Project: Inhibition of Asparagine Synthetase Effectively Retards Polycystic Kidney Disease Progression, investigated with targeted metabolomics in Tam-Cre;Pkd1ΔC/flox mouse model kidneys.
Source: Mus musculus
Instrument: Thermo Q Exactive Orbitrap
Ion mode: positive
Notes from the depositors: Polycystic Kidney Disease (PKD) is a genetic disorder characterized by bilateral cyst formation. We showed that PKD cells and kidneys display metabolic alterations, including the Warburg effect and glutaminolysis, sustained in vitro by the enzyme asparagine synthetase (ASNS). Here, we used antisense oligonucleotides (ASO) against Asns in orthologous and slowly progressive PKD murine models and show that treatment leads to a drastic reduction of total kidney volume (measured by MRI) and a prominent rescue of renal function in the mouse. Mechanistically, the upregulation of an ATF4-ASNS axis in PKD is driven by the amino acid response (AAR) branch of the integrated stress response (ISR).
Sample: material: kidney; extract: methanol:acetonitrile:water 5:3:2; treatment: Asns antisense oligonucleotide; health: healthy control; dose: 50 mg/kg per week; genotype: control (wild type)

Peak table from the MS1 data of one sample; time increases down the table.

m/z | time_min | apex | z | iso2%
65.599 | 2.34 | 9.6e4 | - | -
574.391 | 2.34 | 5.6e4 | - | -
458.311 | 2.34 | 1.6e6 | 1 | -
507.293 | 2.34 | 1.5e6 | 1 | -
551.319 | 2.34 | 1.0e6 | 1 | -
419.240 | 2.34 | 9.1e5 | 1 | -
595.345 | 2.34 | 8.7e5 | 1 | -
414.285 | 2.34 | 8.4e5 | 1 | -
801.497 | 2.34 | 7.5e5 | 1 | -
639.372 | 2.34 | 5.3e5 | 1 | -
572.437 | 2.34 | 3.2e5 | 1 | -
370.259 | 2.34 | 3.1e5 | - | -
375.214 | 2.34 | 2.5e5 | - | -
299.219 | 2.34 | 1.7e5 | - | -
294.264 | 2.34 | 1.3e5 | - | -
445.120 | 2.34 | 1.2e5 | - | -
277.237 | 2.34 | 1.1e5 | - | -
486.343 | 2.34 | 9.4e4 | - | -
530.369 | 2.34 | 9.3e4 | - | -
523.267 | 2.34 | 8.5e4 | - | -
567.293 | 2.34 | 7.9e4 | - | -
611.319 | 2.34 | 7.5e4 | - | -
732.141 | 2.34 | 7.0e4 | - | -
702.214 | 2.34 | 6.9e4 | - | -
564.621 | 2.34 | 6.2e4 | - | -
267.172 | 2.35 | 5.6e5 | - | -
129.066 | 2.35 | 3.2e5 | - | -
86.060 | 2.35 | 8.6e4 | - | -
165.077 | 2.35 | 8.5e4 | - | -
111.075 | 2.35 | 8.1e4 | - | -
141.066 | 2.35 | 7.4e4 | - | -
730.490 | 2.35 | 6.6e4 | 3 | -
577.392 | 2.35 | 5.6e4 | - | -
757.471 | 2.35 | 1.3e6 | 1 | -
235.169 | 2.35 | 3.9e5 | - | -
528.411 | 2.35 | 3.1e5 | - | -
83.613 | 2.35 | 3.0e5 | - | -
773.445 | 2.35 | 2.8e5 | - | -
715.815 | 2.35 | 1.7e5 | 3 | -
219.195 | 2.35 | 1.1e5 | - | -
